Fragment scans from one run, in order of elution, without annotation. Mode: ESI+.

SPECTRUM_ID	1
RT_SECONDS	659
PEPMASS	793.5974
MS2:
195.0974 344
417.0304 98
513.3585 183
514.3654 189
621.4940 133
622.4772 77
645.5882 74
665.6890 77
680.4311 72
755.0438 82
769.8851 83
789.5595 72
791.7297 82
793.5999 1000
END

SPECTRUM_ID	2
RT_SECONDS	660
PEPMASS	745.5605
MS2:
251.0490 23
409.1791 39
410.1697 22
463.3680 23
521.3125 58
522.3215 51
600.5155 27
633.4330 278
634.3026 21
634.4373 122
635.4414 44
743.5302 25
743.5673 30
745.5626 1000
END

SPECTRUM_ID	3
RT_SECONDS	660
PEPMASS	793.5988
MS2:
195.1084 133
200.9558 83
263.2451 106
333.1198 88
407.2580 84
492.3480 100
513.3510 343
514.3752 110
576.5184 134
600.5165 81
760.5654 91
762.0439 90
791.5311 123
793.5936 1000
END

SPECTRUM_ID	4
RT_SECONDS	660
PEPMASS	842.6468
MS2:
338.1542 46
563.2294 37
565.2374 63
618.3824 60
619.4239 46
716.5670 39
730.5317 141
731.5063 66
797.4479 40
828.4317 37
839.0262 44
840.5248 37
840.6325 64
842.6464 1000
END

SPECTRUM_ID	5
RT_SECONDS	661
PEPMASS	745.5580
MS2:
409.1790 48
464.2328 22
521.3072 84
522.3184 65
600.4981 23
633.4333 354
634.4326 147
635.4489 24
636.4449 30
659.2675 19
742.4995 21
743.5128 28
743.5987 25
745.5524 1000
END

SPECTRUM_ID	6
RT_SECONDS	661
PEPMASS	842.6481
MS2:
221.2138 23
281.0915 23
385.3007 32
500.5810 26
600.3901 21
729.5143 51
730.4514 23
730.5215 78
756.5238 30
770.6275 23
821.9183 38
839.2902 45
840.6447 83
842.6475 1000
END

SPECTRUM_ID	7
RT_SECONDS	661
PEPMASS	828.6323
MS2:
207.1340 160
212.2089 113
279.1650 109
280.1740 115
321.2027 125
350.3484 144
378.2745 145
391.2730 438
391.3256 117
393.2808 127
575.4582 174
576.4304 216
785.0531 120
828.6362 1000
END

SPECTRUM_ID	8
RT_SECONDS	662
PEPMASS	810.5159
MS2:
119.0754 137
119.9503 151
137.9733 95
138.0536 115
236.0244 1000
252.1233 95
267.2556 92
575.5038 104
597.4740 181
601.5344 79
655.2188 98
696.4579 94
696.5161 90
806.5178 100
END

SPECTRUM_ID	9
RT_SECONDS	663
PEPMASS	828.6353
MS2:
165.0917 59
266.1440 57
279.1493 75
321.2034 66
391.2759 773
460.3866 51
534.3707 73
552.2655 52
576.4254 110
577.3102 53
623.3746 66
717.4919 73
826.4439 54
828.6314 1000
END

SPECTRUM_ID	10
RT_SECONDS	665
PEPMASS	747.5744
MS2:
411.2025 34
412.2057 30
478.3211 29
515.4230 28
521.3085 76
523.3190 86
524.3208 29
524.9041 28
633.4352 130
634.4264 33
635.4539 273
636.4370 86
745.5534 385
747.5700 1000
END

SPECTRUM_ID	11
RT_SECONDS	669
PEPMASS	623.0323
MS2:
206.9698 114
263.0450 96
289.9360 105
291.9374 106
331.9488 200
413.9760 117
415.9795 217
455.9836 201
475.9958 241
477.9860 259
478.9799 100
540.0031 934
558.0178 322
623.0303 1000
END

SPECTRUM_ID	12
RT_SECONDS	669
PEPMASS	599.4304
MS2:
167.9959 304
201.2414 69
302.2154 113
429.9705 97
436.9521 113
596.5027 52
597.2432 158
599.4246 1000
END

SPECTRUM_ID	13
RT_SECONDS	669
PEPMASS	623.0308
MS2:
125.9908 152
289.9443 475
311.9467 198
332.9993 132
333.9396 214
351.9620 259
393.9663 248
415.9701 163
455.9830 140
475.9883 381
477.9691 191
540.0015 1000
558.0109 616
623.0337 885
END

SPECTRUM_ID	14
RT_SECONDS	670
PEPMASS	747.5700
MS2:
225.0632 23
409.1871 29
505.3227 26
521.3030 35
522.3085 40
523.3275 65
633.4358 206
634.4274 152
635.4543 197
636.4413 72
682.3026 27
745.4546 22
745.5632 278
747.5737 1000
END

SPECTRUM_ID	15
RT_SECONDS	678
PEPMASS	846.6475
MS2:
157.0074 108
271.0822 143
297.1028 172
299.1072 105
324.0602 150
403.2542 78
435.0117 94
510.2514 123
604.4542 104
624.3804 89
734.5199 252
843.5513 95
843.6455 112
846.6351 1000
END

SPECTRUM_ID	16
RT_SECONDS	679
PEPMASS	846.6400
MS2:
279.0728 84
281.0929 59
486.3738 69
582.4745 89
604.5583 62
623.3994 69
676.6136 71
691.9788 69
721.2418 69
735.5194 92
788.6270 54
831.0399 54
844.0690 51
846.6467 1000
END

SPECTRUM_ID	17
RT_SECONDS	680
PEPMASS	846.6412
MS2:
284.2595 127
340.9922 87
411.2713 94
449.2702 104
485.3221 109
520.3110 105
677.4398 120
739.9587 87
742.9553 95
747.7903 90
764.4965 131
822.2736 88
843.6534 100
846.6420 1000
END

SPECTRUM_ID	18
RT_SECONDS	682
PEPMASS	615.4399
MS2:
117.9566 120
168.0032 119
217.0775 96
298.2769 69
315.0693 126
367.2045 141
510.0088 103
521.4918 158
547.2709 72
555.5023 84
576.9976 88
593.2432 108
613.7652 120
615.4426 1000
END

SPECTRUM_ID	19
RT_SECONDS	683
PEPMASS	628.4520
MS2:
255.2039 100
361.0751 91
389.2507 69
546.9647 80
560.1004 65
561.3371 50
561.9727 91
587.9532 127
625.2839 81
625.3686 71
628.4454 1000
END

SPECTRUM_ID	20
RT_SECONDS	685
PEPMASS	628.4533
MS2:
131.0345 188
169.1203 179
197.0288 97
207.1352 99
232.0608 132
280.9106 87
305.0908 94
365.1312 115
371.1111 108
392.9890 76
510.3796 161
548.0101 85
626.4153 94
628.4511 1000
END

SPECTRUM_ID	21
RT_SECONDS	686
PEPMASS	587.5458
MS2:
167.9899 126
226.9538 136
275.1286 114
282.2761 121
391.9674 57
424.4450 114
449.1389 117
545.0740 104
547.0966 94
567.2833 81
585.3033 92
587.5400 1000
END

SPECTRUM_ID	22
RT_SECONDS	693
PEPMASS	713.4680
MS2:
351.2150 192
410.2328 168
444.2983 115
477.2138 103
527.3660 113
529.3643 227
573.4419 188
623.0367 182
627.9645 103
647.4450 105
710.1347 168
711.3053 221
711.4170 186
713.4687 1000
END

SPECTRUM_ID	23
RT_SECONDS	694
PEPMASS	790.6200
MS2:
406.2831 122
419.1935 91
505.3299 108
538.9938 70
575.4887 103
661.4533 93
722.5299 73
722.6243 1000
722.6789 276
723.6328 523
724.6232 119
725.6278 86
788.0748 95
788.5879 122
END

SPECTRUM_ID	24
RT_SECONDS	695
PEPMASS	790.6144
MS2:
101.0701 65
176.0264 72
340.2810 41
420.2686 80
421.2639 117
575.4845 47
605.9767 48
722.6254 1000
723.6242 239
724.6445 53
785.0441 34
787.5834 113
788.6104 50
END

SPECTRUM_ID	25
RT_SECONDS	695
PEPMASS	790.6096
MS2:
109.0987 76
123.1280 68
176.0233 65
290.1131 44
362.1819 44
402.2536 51
420.2656 105
722.6304 1000
723.6263 590
725.6301 53
763.8455 67
787.6097 61
788.6057 55
790.6106 136
END

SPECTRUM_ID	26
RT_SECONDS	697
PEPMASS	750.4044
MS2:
135.0839 55
327.0707 42
353.2306 91
617.0689 46
691.5109 44
694.3602 50
705.4965 43
709.3808 1000
710.3872 435
711.3813 531
711.4436 103
712.3776 199
713.4530 41
748.5578 42
END

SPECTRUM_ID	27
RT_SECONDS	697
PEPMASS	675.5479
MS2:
187.0244 217
299.0091 68
373.2649 143
389.3002 84
449.0056 118
562.7906 150
563.4243 529
565.1068 103
575.5134 97
630.0110 61
671.6492 84
673.4296 150
673.5352 287
675.5541 1000
END

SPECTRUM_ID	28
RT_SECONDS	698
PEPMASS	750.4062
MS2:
135.0829 40
709.3806 1000
710.3820 475
711.3854 449
712.3821 194
END

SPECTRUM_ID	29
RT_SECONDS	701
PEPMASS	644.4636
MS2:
177.0099 102
297.2729 100
348.1696 78
357.0360 52
362.3386 68
441.2961 82
507.2699 71
606.4409 81
621.7773 38
640.4191 88
641.4267 94
641.5684 116
642.3310 102
644.4650 1000
END

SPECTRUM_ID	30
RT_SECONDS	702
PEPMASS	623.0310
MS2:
125.9868 162
245.9382 208
331.9461 201
413.9854 210
415.9705 231
455.9901 216
476.0038 203
477.9890 461
494.0176 176
540.0090 934
541.0038 306
558.0092 438
619.3397 171
623.0334 1000
END

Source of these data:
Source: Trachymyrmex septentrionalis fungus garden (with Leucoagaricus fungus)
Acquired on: maXis
Health: healthy
Latitude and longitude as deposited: 33.08 N, 81.77 W
Extract: dichloromethane-methanol 2:1
Material: fungus garden
Method: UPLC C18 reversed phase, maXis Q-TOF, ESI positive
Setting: Georgia (colony collection site)
Project: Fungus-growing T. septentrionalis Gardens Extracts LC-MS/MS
